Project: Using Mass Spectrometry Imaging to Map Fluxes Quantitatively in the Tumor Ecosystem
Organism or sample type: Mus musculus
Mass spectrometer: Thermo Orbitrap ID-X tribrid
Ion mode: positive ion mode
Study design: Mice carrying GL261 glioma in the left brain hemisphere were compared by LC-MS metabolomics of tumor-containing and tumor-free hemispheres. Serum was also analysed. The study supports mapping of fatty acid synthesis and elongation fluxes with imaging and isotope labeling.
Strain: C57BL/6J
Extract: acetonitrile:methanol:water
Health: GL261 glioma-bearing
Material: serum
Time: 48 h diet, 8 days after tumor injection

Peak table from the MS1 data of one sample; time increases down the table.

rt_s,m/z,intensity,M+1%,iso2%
710,168.066,4.9e3,-,-
710,212.164,4.8e3,-,-
710,656.753,4.8e3,-,-
712,173.081,4.9e3,-,-
712,181.097,4.6e3,-,-
712,182.154,4.4e3,-,-
714,128.082,2.0e4,-,-
714,190.138,1.4e4,-,-
714,124.059,8.8e3,-,-
714,156.102,8.3e3,-,-
714,115.095,5.4e3,-,-
714,206.154,5.1e3,-,-
714,190.126,5.1e3,-,-
714,211.169,4.7e3,-,-
714,239.128,4.6e3,-,-
717,189.135,5.0e4,-,-
717,169.072,8.6e3,-,-
717,240.142,7.3e3,-,-
717,259.975,5.8e3,-,-
717,119.060,5.3e3,-,-
717,251.185,5.1e3,-,-
717,124.103,4.6e3,-,-
719,728.809,2.9e4,-,-
719,176.967,2.9e4,-,-
719,122.094,9.7e3,-,-
719,259.190,9.0e3,-,-
719,612.811,8.3e3,-,-
719,277.199,6.9e3,-,-
719,225.196,4.7e3,-,-
719,204.123,4.5e3,-,-
721,528.899,1.5e5,-,-
721,552.845,6.9e4,-,-
721,411.918,1.9e4,-,-
721,393.907,1.4e4,-,-
721,390.882,1.2e4,-,-
721,174.113,4.6e3,-,-
721,155.070,4.4e3,-,-
721,321.913,4.3e3,-,-
723,704.863,6.1e4,-,-
723,880.827,1.5e4,-,-
723,392.915,9.1e3,-,-
723,390.891,7.5e3,-,-
723,108.056,5.1e3,-,-
726,394.891,9.0e4,-,-
726,750.791,2.2e4,-,-
726,258.978,5.2e3,-,-
726,95.997,5.1e3,-,-
726,588.837,4.0e3,-,-
728,145.108,1.1e4,-,-
728,352.948,7.2e3,-,-
728,629.838,4.4e3,-,-
728,676.711,4.2e3,-,-
728,257.948,3.9e3,-,-
730,144.979,9.3e3,-,-
730,135.117,4.3e3,-,-
732,550.869,1.4e4,-,-
732,122.100,1.1e4,-,-
732,634.793,6.5e3,-,-
732,125.038,5.3e3,-,-
732,99.067,4.9e3,-,-
732,150.066,4.7e3,-,-
732,706.867,3.8e3,-,-
735,416.873,4.7e4,-,-
735,176.979,9.0e3,-,-
735,354.908,5.0e3,-,-
735,211.169,4.9e3,-,-
735,81.053,4.0e3,-,-
735,388.184,3.9e3,-,-
737,574.827,3.6e4,-,-
737,179.118,5.0e3,-,-
737,99.080,4.7e3,-,-
741,792.747,5.1e3,-,-
743,529.903,6.1e3,-,-
743,238.935,4.1e3,-,-
746,314.915,8.7e3,-,-
746,150.077,5.0e3,-,-
748,164.007,1.4e4,-,-
748,98.071,1.3e4,-,-
748,250.941,6.2e3,-,-
748,96.056,5.2e3,-,-
748,116.080,4.5e3,-,-
748,82.048,4.0e3,-,-
750,176.967,3.8e4,-,-
750,160.071,8.1e3,-,-
750,120.102,6.3e3,-,-
750,770.765,6.3e3,-,-
750,237.937,5.8e3,-,-
750,108.044,3.9e3,-,-
752,158.962,6.7e3,-,-
752,173.129,5.8e3,-,-
752,117.057,5.5e3,-,-
755,134.060,6.5e3,-,-
755,198.079,5.7e3,-,-
755,218.211,5.5e3,-,-
757,550.881,8.7e4,-,-
757,726.845,4.4e4,-,-
757,162.009,3.0e4,-,-
757,258.920,2.2e4,-,-
757,214.927,1.8e4,-,-
757,396.887,1.3e4,-,-
757,115.054,1.0e4,-,-
757,160.079,9.8e3,-,-
757,566.846,8.0e3,-,-
757,192.159,6.8e3,-,-
757,167.082,5.3e3,-,-
757,369.962,4.9e3,-,-
757,376.921,4.4e3,-,-
757,375.921,4.0e3,-,-
757,134.118,3.6e3,-,-
757,155.082,3.3e3,-,-
759,101.071,2.5e4,-,-
759,473.265,1.3e4,-,-
759,132.081,1.1e4,-,-
759,572.850,6.1e3,-,-
759,137.107,4.9e3,-,-
759,494.851,4.6e3,-,-
759,373.322,4.5e3,-,-
759,241.965,4.1e3,-,-
761,159.068,6.9e3,-,-
761,199.957,4.9e3,-,-
761,167.118,4.5e3,-,-
761,353.066,3.7e3,-,-
761,209.154,3.7e3,-,-
766,258.979,4.8e3,-,-
766,165.077,4.8e3,-,-
766,136.087,4.2e3,-,-
766,200.957,4.1e3,-,-
768,148.087,5.1e3,-,-
768,159.092,3.9e3,-,-
770,226.122,1.6e4,-,-
770,160.072,1.1e4,-,-
770,148.076,6.9e3,-,-
770,352.922,6.5e3,-,-
770,252.939,5.2e3,-,-
770,146.977,4.5e3,-,-
770,588.837,3.7e3,-,-
772,176.967,3.0e4,-,-
772,772.772,8.3e3,-,-
772,454.871,5.7e3,-,-
772,530.903,5.4e3,-,-
772,553.846,5.0e3,-,-
772,770.778,4.4e3,-,-
775,128.107,4.9e3,-,-
775,133.076,4.8e3,-,-
775,123.093,3.8e3,-,-
777,160.080,8.0e3,-,-
777,208.133,3.3e3,-,-
781,198.001,3.4e3,-,-
784,176.967,3.4e4,-,-
784,552.857,3.1e4,-,-
784,412.864,5.8e3,-,-
784,163.087,4.1e3,-,-
784,161.107,3.7e3,-,-
784,476.852,3.5e3,-,-
784,181.097,3.3e3,-,-
786,445.233,1.2e4,-,-
786,412.873,9.9e3,-,-
786,115.095,5.5e3,-,-
786,200.128,4.3e3,-,-
786,354.285,4.2e3,-,-
786,168.066,3.7e3,-,-
786,395.891,3.7e3,-,-
786,260.970,3.3e3,-,-
788,352.948,5.9e3,-,-
788,213.148,4.4e3,-,-
788,435.930,4.1e3,-,-
790,122.099,1.0e4,-,-
790,122.060,4.4e3,-,-
790,155.082,4.1e3,-,-
793,128.107,5.5e3,-,-
793,116.081,5.0e3,-,-
793,167.118,4.8e3,-,-
793,178.086,4.8e3,-,-
793,108.056,4.8e3,-,-
793,318.300,4.3e3,-,-
793,149.096,4.3e3,-,-
793,195.102,4.0e3,-,-
793,266.150,3.3e3,-,-
795,144.066,7.8e3,-,-
795,174.077,5.2e3,-,-
795,251.185,4.4e3,-,-
795,176.980,4.4e3,-,-
795,239.128,3.8e3,-,-
797,95.049,9.8e3,-,-
797,176.978,8.0e3,-,-
797,750.805,5.9e3,-,-
797,259.975,5.5e3,-,-
797,103.054,5.0e3,-,-
797,244.191,4.6e3,-,-
797,494.851,4.5e3,-,-
797,374.894,4.4e3,-,-
797,135.117,3.9e3,-,-
797,258.978,3.7e3,-,-
799,728.823,8.3e3,-,-
799,116.002,7.8e3,-,-
799,218.940,7.7e3,-,-
799,273.955,5.4e3,-,-
799,113.081,5.3e3,-,-
799,209.165,4.6e3,-,-
799,198.113,4.2e3,-,-
